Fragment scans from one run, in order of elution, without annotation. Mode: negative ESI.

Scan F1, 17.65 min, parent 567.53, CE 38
<mz>311.38 343.01 345.08 495.39 499.02 505.50 507.41 509.39 523.44 524.47 529.49 531.37 539.47 549.38</mz>
<rel_int>32 45 54 17 51 24 42 20 100 17 31 32 20 77</rel_int>

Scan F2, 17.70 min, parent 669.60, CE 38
<mz>283.39 384.48 385.49 521.42 532.68 533.51 600.54 601.40 602.56 623.46 624.91 625.53 633.37 651.53</mz>
<rel_int>100 16 16 21 32 12 44 35 22 19 14 20 28 14</rel_int>

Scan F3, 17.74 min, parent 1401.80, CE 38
<mz>983.50 1001.58 1145.53 1163.54</mz>
<rel_int>7 5 91 100</rel_int>

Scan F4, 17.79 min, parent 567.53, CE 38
<mz>311.36 342.95 344.96 498.79 503.59 505.49 506.45 507.39 523.38 524.39 529.49 539.29 549.41 551.16</mz>
<rel_int>22 24 42 72 15 27 18 56 100 20 38 21 70 15</rel_int>

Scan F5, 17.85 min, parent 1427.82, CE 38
<mz>983.49 1001.60 1145.52 1163.56</mz>
<rel_int>8 4 92 100</rel_int>

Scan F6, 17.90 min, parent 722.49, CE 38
<mz>662.45</mz>
<rel_int>100</rel_int>

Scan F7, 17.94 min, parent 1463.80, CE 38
<mz>1427.64</mz>
<rel_int>100</rel_int>

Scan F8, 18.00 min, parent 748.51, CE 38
<mz>688.46</mz>
<rel_int>100</rel_int>

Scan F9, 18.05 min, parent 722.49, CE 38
<mz>662.43</mz>
<rel_int>100</rel_int>

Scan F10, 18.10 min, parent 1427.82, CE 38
<mz>983.57 1001.49 1145.51 1163.54</mz>
<rel_int>8 5 90 100</rel_int>

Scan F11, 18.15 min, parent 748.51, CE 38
<mz>688.45</mz>
<rel_int>100</rel_int>

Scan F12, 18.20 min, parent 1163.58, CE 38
<mz>803.47 821.43 839.48 983.50 984.50 1001.51 1002.58</mz>
<rel_int>5 23 17 100 13 63 7</rel_int>

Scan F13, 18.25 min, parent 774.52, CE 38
<mz>714.47</mz>
<rel_int>100</rel_int>

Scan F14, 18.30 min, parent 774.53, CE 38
<mz>714.47</mz>
<rel_int>100</rel_int>

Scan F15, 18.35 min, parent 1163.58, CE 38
<mz>803.47 821.46 839.47 983.48 984.54 1001.53 1002.57</mz>
<rel_int>5 25 17 100 11 62 8</rel_int>

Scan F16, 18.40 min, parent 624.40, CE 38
<mz>202.04 556.68 564.50</mz>
<rel_int>100 5 7</rel_int>

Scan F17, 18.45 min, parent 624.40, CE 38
<mz>202.01 556.78 564.52 566.53 580.13</mz>
<rel_int>100 5 7 5 5</rel_int>

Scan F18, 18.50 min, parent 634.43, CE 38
<mz>202.10 275.12 566.62</mz>
<rel_int>100 6 9</rel_int>

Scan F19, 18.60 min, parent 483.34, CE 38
<mz>278.93 346.74 354.77 355.38 356.72 411.32 414.20 414.83 425.47 437.27 438.89 439.61 455.31 465.45</mz>
<rel_int>20 100 11 8 50 6 16 66 14 8 11 14 6 13</rel_int>

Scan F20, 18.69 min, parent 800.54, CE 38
<mz>740.47</mz>
<rel_int>100</rel_int>

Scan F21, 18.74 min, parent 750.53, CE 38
<mz>690.48</mz>
<rel_int>100</rel_int>

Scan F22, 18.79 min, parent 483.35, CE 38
<mz>255.28 278.78 346.69 354.76 355.52 356.76 414.68 421.45 423.30 437.53 438.90 439.59 447.21 465.51</mz>
<rel_int>20 22 100 16 13 42 90 26 15 16 13 42 16 33</rel_int>

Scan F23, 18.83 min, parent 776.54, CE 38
<mz>716.45</mz>
<rel_int>100</rel_int>

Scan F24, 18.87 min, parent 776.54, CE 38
<mz>716.48</mz>
<rel_int>100</rel_int>

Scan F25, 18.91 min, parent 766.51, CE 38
<mz>716.47</mz>
<rel_int>100</rel_int>

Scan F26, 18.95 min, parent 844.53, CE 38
<mz>775.61 776.37 784.31</mz>
<rel_int>9 41 100</rel_int>

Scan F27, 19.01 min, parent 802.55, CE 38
<mz>742.48</mz>
<rel_int>100</rel_int>

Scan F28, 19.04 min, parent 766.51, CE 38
<mz>716.45</mz>
<rel_int>100</rel_int>

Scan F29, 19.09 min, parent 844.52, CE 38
<mz>742.45 769.34 775.74 776.43 783.71 784.37 785.47 794.52</mz>
<rel_int>5 9 18 44 17 100 5 25</rel_int>

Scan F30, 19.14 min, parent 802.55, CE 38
<mz>742.49</mz>
<rel_int>100</rel_int>

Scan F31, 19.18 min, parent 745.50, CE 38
<mz>253.25 281.28 389.21 417.26 463.28 491.36</mz>
<rel_int>69 100 7 9 7 10</rel_int>

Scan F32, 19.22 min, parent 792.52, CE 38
<mz>742.50</mz>
<rel_int>100</rel_int>

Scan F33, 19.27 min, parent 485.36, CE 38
<mz>212.25 247.06 283.14 387.03 395.40 408.16 409.37 441.30 443.37 465.00 467.15 469.14 470.03 485.17</mz>
<rel_int>9 6 6 100 6 7 13 10 8 6 8 9 9 27</rel_int>

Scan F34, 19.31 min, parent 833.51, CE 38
<mz>241.02 253.33 255.23 279.25 281.28 297.07 389.23 391.21 417.25 551.30 553.26 569.35 579.34 597.35</mz>
<rel_int>25 26 12 7 93 23 19 12 64 39 19 7 100 21</rel_int>

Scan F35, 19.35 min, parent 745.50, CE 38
<mz>253.23 255.27 279.25 281.28 389.28 417.31 463.33 491.29</mz>
<rel_int>67 6 8 100 6 8 8 10</rel_int>

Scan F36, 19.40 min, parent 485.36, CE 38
<mz>178.18 211.39 287.24 387.08 409.21 423.50 441.77 465.03 467.27</mz>
<rel_int>10 25 8 100 43 11 19 9 19</rel_int>

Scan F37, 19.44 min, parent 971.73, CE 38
<mz>485.29</mz>
<rel_int>100</rel_int>

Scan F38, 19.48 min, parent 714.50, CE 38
<mz>253.23 281.28 450.28 478.31</mz>
<rel_int>100 77 6 16</rel_int>

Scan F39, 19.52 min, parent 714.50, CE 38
<mz>253.24 281.27 450.31 478.31</mz>
<rel_int>100 79 7 17</rel_int>

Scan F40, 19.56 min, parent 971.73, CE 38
<mz>485.36</mz>
<rel_int>100</rel_int>

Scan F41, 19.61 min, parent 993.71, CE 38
<mz>607.38 893.67</mz>
<rel_int>100 25</rel_int>

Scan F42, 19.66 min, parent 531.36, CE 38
<mz>212.15 243.23 260.10 281.15 287.33 331.19 341.19 400.27 470.87 485.38 487.35 510.94 513.43 514.73</mz>
<rel_int>19 12 100 9 15 11 10 9 8 55 20 11 21 9</rel_int>

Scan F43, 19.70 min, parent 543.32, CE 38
<mz>156.98 443.38</mz>
<rel_int>13 100</rel_int>

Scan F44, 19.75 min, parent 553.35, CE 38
<mz>167.02 453.38</mz>
<rel_int>29 100</rel_int>

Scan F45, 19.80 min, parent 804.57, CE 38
<mz>744.49</mz>
<rel_int>100</rel_int>

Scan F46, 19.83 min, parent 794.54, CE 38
<mz>744.50</mz>
<rel_int>100</rel_int>

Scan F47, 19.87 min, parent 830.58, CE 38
<mz>770.50</mz>
<rel_int>100</rel_int>

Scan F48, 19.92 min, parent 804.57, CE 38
<mz>744.51</mz>
<rel_int>100</rel_int>

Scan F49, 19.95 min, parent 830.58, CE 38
<mz>770.50</mz>
<rel_int>100</rel_int>

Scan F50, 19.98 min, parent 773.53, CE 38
<mz>281.28 417.24 491.30</mz>
<rel_int>100 9 9</rel_int>

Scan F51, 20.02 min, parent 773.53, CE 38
<mz>281.29 417.24 491.30</mz>
<rel_int>100 9 10</rel_int>

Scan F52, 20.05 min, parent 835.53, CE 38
<mz>241.02 255.26 281.28 283.31 297.05 391.23 417.24 553.31 571.33 579.34 581.36</mz>
<rel_int>19 60 37 5 18 64 12 100 23 27 5</rel_int>

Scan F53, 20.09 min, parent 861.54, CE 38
<mz>241.10 281.26 297.04 417.26 579.34 597.37</mz>
<rel_int>5 97 13 59 100 21</rel_int>

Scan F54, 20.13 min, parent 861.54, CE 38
<mz>241.04 281.26 297.14 417.26 579.34 597.38</mz>
<rel_int>6 98 13 58 100 21</rel_int>

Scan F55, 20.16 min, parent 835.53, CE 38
<mz>241.10 255.27 281.29 283.25 297.05 391.22 417.23 419.26 553.32 571.33 579.36 581.38 766.48 767.44</mz>
<rel_int>21 62 37 9 20 62 12 6 100 23 26 9 9 6</rel_int>

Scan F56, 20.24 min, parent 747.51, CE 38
<mz>255.27 281.27 283.31 391.22 417.23 465.30 483.27 491.29</mz>
<rel_int>53 100 4 12 7 8 9 6</rel_int>

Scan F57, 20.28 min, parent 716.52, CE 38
<mz>253.27 255.25 281.24 283.25 452.30</mz>
<rel_int>11 35 100 5 13</rel_int>

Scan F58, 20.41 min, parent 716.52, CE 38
<mz>253.24 255.28 281.27 283.27 452.29</mz>
<rel_int>20 34 100 9 14</rel_int>

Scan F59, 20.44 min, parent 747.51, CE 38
<mz>253.25 255.28 281.27 283.25 391.23 417.32 465.38 483.30 491.29</mz>
<rel_int>14 50 100 14 13 6 8 11 5</rel_int>

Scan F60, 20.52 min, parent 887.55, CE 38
<mz>281.28 282.32 297.03 307.30 417.25 443.25 579.34 580.33 597.34 605.36</mz>
<rel_int>84 5 16 47 66 12 100 6 26 27</rel_int>

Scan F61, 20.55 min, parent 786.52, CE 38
<mz>281.31 417.27 435.33 699.47 717.54</mz>
<rel_int>12 23 7 100 6</rel_int>

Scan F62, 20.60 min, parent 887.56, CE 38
<mz>281.27 282.33 283.32 297.05 307.30 417.25 443.24 579.35 580.35 581.33 597.35 605.35</mz>
<rel_int>82 4 5 17 42 62 11 100 8 5 25 26</rel_int>

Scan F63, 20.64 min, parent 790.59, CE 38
<mz>730.52</mz>
<rel_int>100</rel_int>

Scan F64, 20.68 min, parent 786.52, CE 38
<mz>281.31 417.26 435.32 699.44</mz>
<rel_int>11 21 5 100</rel_int>

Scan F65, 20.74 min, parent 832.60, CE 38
<mz>772.53</mz>
<rel_int>100</rel_int>

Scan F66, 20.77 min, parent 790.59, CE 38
<mz>730.51</mz>
<rel_int>100</rel_int>

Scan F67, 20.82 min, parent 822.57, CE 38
<mz>377.34 539.40 772.52</mz>
<rel_int>19 6 100</rel_int>

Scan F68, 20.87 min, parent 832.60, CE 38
<mz>772.53</mz>
<rel_int>100</rel_int>

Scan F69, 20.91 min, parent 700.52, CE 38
<mz>253.25 281.27 436.33</mz>
<rel_int>8 100 21</rel_int>

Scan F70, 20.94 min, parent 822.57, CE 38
<mz>377.32 539.37 772.52</mz>
<rel_int>20 7 100</rel_int>

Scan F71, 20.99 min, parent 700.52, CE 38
<mz>253.24 281.28 418.34 436.33</mz>
<rel_int>13 100 4 21</rel_int>

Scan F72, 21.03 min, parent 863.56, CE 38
<mz>241.05 281.28 283.27 297.08 417.22 419.27 553.34 579.32 581.33 582.34 599.38 794.41 795.40</mz>
<rel_int>4 28 92 15 9 62 4 22 100 5 22 11 7</rel_int>

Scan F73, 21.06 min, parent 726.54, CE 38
<mz>281.28 307.28 444.36 462.34</mz>
<rel_int>100 5 4 22</rel_int>

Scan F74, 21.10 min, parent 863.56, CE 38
<mz>241.02 281.27 283.29 297.08 417.25 419.26 579.35 581.34 582.40 599.38 794.37 795.40</mz>
<rel_int>5 28 87 16 8 62 21 100 4 22 11 6</rel_int>

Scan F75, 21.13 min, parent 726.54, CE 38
<mz>279.28 281.28 307.30 444.36 462.34</mz>
<rel_int>4 100 11 4 21</rel_int>

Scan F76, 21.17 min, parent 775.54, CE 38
<mz>281.29 283.27 309.38 417.23 419.31 491.30 493.28 511.40</mz>
<rel_int>100 89 5 6 9 8 9 5</rel_int>

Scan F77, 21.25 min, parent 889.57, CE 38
<mz>281.28 283.28 297.06 307.27 309.34 417.25 419.31 445.23 579.35 581.31 582.36 599.36 605.27 607.28</mz>
<rel_int>33 88 24 37 28 21 59 12 35 100 14 24 23 22</rel_int>

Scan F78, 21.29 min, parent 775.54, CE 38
<mz>281.28 283.28 309.33 419.26 493.30 511.33</mz>
<rel_int>100 67 5 18 10 13</rel_int>

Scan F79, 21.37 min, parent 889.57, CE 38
<mz>281.28 283.30 297.05 307.29 309.34 417.24 419.26 443.22 579.34 581.33 582.35 599.36 605.34 607.35</mz>
<rel_int>13 83 17 41 12 9 62 8 14 100 10 24 22 8</rel_int>

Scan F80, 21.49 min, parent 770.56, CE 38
<mz>253.25 281.28 283.30 307.29 309.32 337.32 478.40 480.33 506.35 702.61</mz>
<rel_int>5 100 18 59 80 5 5 8 14 6</rel_int>

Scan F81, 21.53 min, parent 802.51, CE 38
<mz>281.29 283.34 307.33 309.38 480.34 701.60 744.49</mz>
<rel_int>41 14 5 7 5 13 100</rel_int>

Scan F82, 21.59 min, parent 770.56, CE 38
<mz>253.27 281.26 283.31 307.29 309.32 337.35 478.41 480.32 506.33 701.58 702.62</mz>
<rel_int>6 78 30 100 63 5 4 13 10 5 8</rel_int>

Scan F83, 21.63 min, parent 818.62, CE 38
<mz>757.91 758.61</mz>
<rel_int>13 100</rel_int>

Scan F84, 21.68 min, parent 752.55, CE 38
<mz>305.29 446.35 464.36</mz>
<rel_int>100 6 35</rel_int>

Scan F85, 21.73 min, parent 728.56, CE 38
<mz>281.30 309.31 436.33 446.34 464.36</mz>
<rel_int>100 43 7 5 22</rel_int>

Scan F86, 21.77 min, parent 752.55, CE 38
<mz>305.29 446.36 464.36</mz>
<rel_int>100 5 36</rel_int>

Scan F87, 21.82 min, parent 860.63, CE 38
<mz>799.85 800.61</mz>
<rel_int>24 100</rel_int>

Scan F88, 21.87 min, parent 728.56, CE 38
<mz>281.26 309.32 446.35 464.37</mz>
<rel_int>100 21 5 23</rel_int>

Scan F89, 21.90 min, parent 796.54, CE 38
<mz>281.31 728.51</mz>
<rel_int>4 100</rel_int>

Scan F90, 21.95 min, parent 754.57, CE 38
<mz>253.24 281.29 305.30 306.46 307.34 309.32 335.36 436.35 462.37 464.36 490.40</mz>
<rel_int>10 59 12 5 34 78 100 15 15 9 14</rel_int>

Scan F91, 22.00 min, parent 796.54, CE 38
<mz>281.30 728.53</mz>
<rel_int>4 100</rel_int>

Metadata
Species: Homo sapiens
Mass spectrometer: Thermo LTQ XL
Preparation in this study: Purified complex in detergent, buffer-exchanged into ammonium acetate; lipids extracted and reconstituted in acetonitrile/water and isopropanol with ammonium formate; reversed-phase C18 LC-MS/MS on a Thermo LTQ XL.
Genotype: wild type
Method: reversed phase C18, LC-MS/MS, Thermo LTQ XL
Material: LAT1-4F2hc complex purified from HEK cells
Treatment: untreated
Sample: chromatography: Reversed phase; Thermo Acclaim PepMap 100 C18 (150 x 0.007 mm, 3um, 100A)
Study: LAT1-4F2hc Lipidomics
Accession: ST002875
